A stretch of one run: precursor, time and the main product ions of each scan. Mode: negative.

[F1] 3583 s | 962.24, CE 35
strong (>30%): 277.31 475.31 794.60 907.06 925.23 942.97 944.10
medium (5-30%): 816.62 830.45 848.49 872.73 946.91

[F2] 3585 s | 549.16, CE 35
strong (>30%): 503.30
medium (5-30%): 395.19 491.22 513.14 532.40
weak (<5%): 387.46 453.16 480.97 534.26

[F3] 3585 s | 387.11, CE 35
strong (>30%): 341.09
medium (5-30%): 322.92 343.29 368.36 369.29
weak (<5%): 325.14 351.26

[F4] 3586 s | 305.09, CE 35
strong (>30%): 112.96 142.98 261.09 286.19 287.19
medium (5-30%): 100.92 124.90 126.96 160.95 179.06 215.17 245.05 258.97 275.17

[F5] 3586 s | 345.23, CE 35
strong (>30%): 327.25
medium (5-30%): 247.36 265.23 309.30

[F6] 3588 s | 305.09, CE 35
strong (>30%): 124.97 142.98 161.00 215.02 286.22 287.13
medium (5-30%): 112.88 127.01 138.94 179.06 196.99 244.94 261.18 275.15

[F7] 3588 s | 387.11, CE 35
strong (>30%): 341.22
medium (5-30%): 340.44 343.11 351.18 368.60 369.39
weak (<5%): 291.03

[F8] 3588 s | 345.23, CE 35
strong (>30%): 327.26
medium (5-30%): 247.22 265.21 309.32
weak (<5%): 299.10 328.39

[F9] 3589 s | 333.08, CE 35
strong (>30%): 287.01 315.28
medium (5-30%): 161.01 289.12 297.27 314.23

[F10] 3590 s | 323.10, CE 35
strong (>30%): 161.03 233.07 305.21
medium (5-30%): 100.98 112.98 130.82 142.96 178.93 203.09 221.08 235.13 275.02 277.12 279.09

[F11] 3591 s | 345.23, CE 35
strong (>30%): 327.29
medium (5-30%): 247.33 265.29 309.34
weak (<5%): 299.18 301.26

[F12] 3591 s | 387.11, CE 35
strong (>30%): 341.16 369.32
medium (5-30%): 322.84 325.19 327.20 343.34 351.27 368.45
weak (<5%): 161.03 345.34 371.46

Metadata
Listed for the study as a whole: food metagenome, blank sample
Acquired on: LTQ-FT (Thermo Fisher Scientific)
Run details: organism: food metagenome; food: Honey
Data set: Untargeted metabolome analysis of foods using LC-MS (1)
